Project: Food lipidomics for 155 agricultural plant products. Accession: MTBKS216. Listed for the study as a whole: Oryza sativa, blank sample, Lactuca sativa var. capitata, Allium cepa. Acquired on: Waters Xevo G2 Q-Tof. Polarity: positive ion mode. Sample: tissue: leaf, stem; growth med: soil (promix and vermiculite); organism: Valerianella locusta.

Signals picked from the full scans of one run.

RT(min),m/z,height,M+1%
11.09,118.087,4.5e2,-
11.09,712.499,3.5e2,-
11.09,782.562,3.2e2,-
11.09,279.155,2.9e2,-
11.09,714.506,7.3e2,-
11.09,716.520,5.5e2,18
11.09,695.472,4.2e2,-
11.09,171.142,3.5e2,-
11.09,907.526,3.1e2,-
11.10,391.279,1.6e3,-
11.10,147.930,1.0e3,-
11.11,688.471,5.3e2,-
11.11,871.574,1.6e3,-
11.11,188.960,1.3e3,-
11.11,575.498,3.7e2,-
11.12,170.130,1.1e3,-
11.12,171.151,4.2e2,-
11.12,536.446,3.1e2,-
11.12,895.539,2.9e2,-
11.12,147.935,6.6e2,-
11.12,893.516,7.7e2,-
11.12,758.572,5.3e2,-
11.12,782.578,3.5e2,-
11.13,149.933,1.1e3,-
11.13,149.023,9.9e2,-
11.13,759.563,3.0e2,-
11.13,878.886,3.0e2,-
11.14,893.548,7.2e2,-
11.14,907.531,3.5e2,-
11.14,757.553,2.7e2,-
11.14,371.096,3.7e2,-
11.15,697.478,4.6e2,-
11.15,691.501,2.8e2,-
11.15,941.914,2.7e2,-
11.16,1194.124,5.6e2,-
11.16,167.036,3.8e2,-
11.16,691.523,3.0e2,-
11.16,758.588,3.5e2,-
11.16,877.854,3.4e2,-
11.16,575.503,3.8e2,-
11.16,781.568,2.8e2,-
11.17,392.290,6.2e2,-
11.17,876.864,5.6e2,-
11.17,129.104,3.6e2,-
11.17,1194.106,9.9e2,-
11.17,537.439,2.6e2,-
11.18,537.444,2.9e2,-
11.18,716.523,4.9e2,-
11.19,872.561,1.1e3,-
11.19,758.559,3.7e2,-
11.19,907.534,3.4e2,-
11.19,954.914,3.0e2,-
11.19,149.930,1.4e3,-
11.19,279.157,4.2e2,-
11.20,170.123,5.8e2,-
11.20,780.560,3.9e2,-
11.20,207.162,3.1e2,-
11.20,536.440,5.7e2,-
11.20,241.201,5.3e2,-
11.20,167.033,4.7e2,-
11.20,199.170,3.4e2,-
11.20,1283.004,2.9e2,-
11.21,147.932,1.2e3,-
11.21,241.207,5.6e2,-
11.21,1283.988,4.1e2,-
11.21,690.502,7.4e2,-
11.22,688.503,3.4e2,-
11.22,1281.963,2.8e2,-
11.22,872.586,9.1e2,-
11.22,688.477,3.4e2,-
11.22,130.051,2.9e2,-
11.22,190.961,6.5e2,-
11.22,536.435,5.4e2,-
11.23,1195.111,9.1e2,-
11.23,893.515,4.4e2,-
11.23,908.526,3.4e2,-
11.23,716.519,2.7e2,-
11.24,691.506,3.4e2,-
11.24,391.287,1.4e3,34
11.24,893.541,7.6e2,71
11.24,1006.905,5.2e2,-
11.24,1284.999,4.0e2,70
11.24,1282.971,3.3e2,-
11.25,756.542,3.2e2,-
11.25,871.552,1.0e3,-
11.25,111.092,5.5e2,-
11.25,338.343,4.8e2,-
11.25,780.554,3.5e2,-
11.25,1283.975,6.9e2,-
11.25,129.101,4.6e2,-
11.25,171.147,3.6e2,-
11.26,1006.883,5.8e2,-
11.26,894.546,7.5e2,33
11.26,536.436,3.8e2,-
11.27,392.288,5.2e2,-
11.27,241.201,5.2e2,-
11.27,129.107,4.2e2,-
11.27,873.565,3.2e2,-
11.28,871.582,1.1e3,-
11.28,695.460,3.0e2,-
11.28,1196.120,3.0e2,-
11.28,714.506,6.0e2,-
11.28,599.513,3.8e2,-
11.28,892.522,2.6e2,-
11.29,575.508,2.9e2,-
11.29,169.132,2.8e2,-
11.29,199.172,4.6e2,-
11.29,1007.907,3.6e2,-
11.29,147.930,1.2e3,-
11.29,780.561,3.6e2,-
11.29,1281.984,2.7e2,-
11.30,190.959,9.5e2,-
11.30,392.283,3.3e2,-
11.30,873.569,2.8e2,-
11.31,1284.966,3.6e2,-
11.32,688.488,3.7e2,-
11.32,756.556,2.7e2,-
11.32,188.958,1.0e3,-
11.32,118.087,3.3e2,-
11.32,427.376,2.8e2,-
11.32,170.128,1.4e3,-
11.32,1195.119,8.8e2,-
11.32,690.505,7.3e2,-
11.32,190.964,4.5e2,-
11.33,714.505,5.5e2,-
11.33,893.540,4.5e2,-
11.34,111.092,4.2e2,-
11.34,190.955,5.0e2,-
11.35,338.345,4.3e2,-
11.35,892.540,3.6e2,-
11.35,149.934,8.6e2,-
11.35,873.550,5.4e2,-
11.36,691.491,3.9e2,-
11.37,536.447,4.5e2,-
11.37,1287.007,5.1e2,-
11.38,130.052,2.8e2,-
11.38,129.102,4.9e2,-
11.38,1287.958,3.5e2,-
11.39,891.873,7.0e2,-
11.39,690.515,6.4e2,-
11.39,716.524,2.9e2,-
11.39,907.509,2.8e2,-
11.40,1284.987,5.6e2,-
11.40,778.540,4.8e2,-
11.40,207.155,4.2e2,-
11.40,241.203,3.8e2,-
11.40,147.934,9.0e2,-
11.40,1285.999,7.6e2,-
11.40,1287.023,5.8e2,42
11.40,413.264,4.7e2,-
11.40,1237.179,2.9e2,-
11.40,279.092,2.8e2,-
11.40,783.580,2.6e2,-
11.41,872.582,7.8e2,45
11.41,1283.996,5.6e2,83
11.41,688.489,3.0e2,-
11.42,893.552,4.7e2,-
11.42,451.482,3.9e2,-
11.42,1198.136,3.9e2,-
11.42,756.565,3.0e2,-
11.42,129.100,2.9e2,-
11.43,891.891,1.0e3,-
11.43,392.295,3.3e2,-
11.43,156.141,3.0e2,-
11.43,714.499,7.6e2,-
11.43,1197.167,7.6e2,-
11.44,188.956,5.3e2,-
11.44,118.087,3.9e2,-
11.44,427.376,3.2e2,-
11.44,690.501,6.3e2,-
11.44,1197.120,6.0e2,-
11.44,1286.003,4.3e2,-
11.44,1236.157,3.0e2,-
11.45,690.522,4.9e2,-
11.46,190.959,8.8e2,-
11.46,167.038,4.6e2,-
11.46,871.572,1.3e3,-
11.46,149.931,9.1e2,-
11.46,190.956,7.2e2,-
11.46,129.098,3.0e2,-
11.47,716.515,5.4e2,-
11.47,893.525,4.7e2,-
11.47,536.440,3.9e2,-
11.47,894.544,3.4e2,-
11.47,782.559,2.7e2,-
11.47,118.086,5.7e2,-
11.48,575.501,2.7e2,-
11.49,199.168,2.7e2,-
11.49,691.516,2.6e2,-
11.49,207.164,7.7e2,-
11.50,147.932,1.0e3,-
11.50,279.165,2.8e2,-
11.50,392.289,4.6e2,-
11.50,690.503,3.2e2,-
11.50,188.958,7.4e2,-
11.50,183.103,2.8e2,-
11.51,338.340,5.9e2,-
11.51,893.565,3.4e2,-
11.51,872.607,5.1e2,-
11.51,1195.129,4.6e2,-
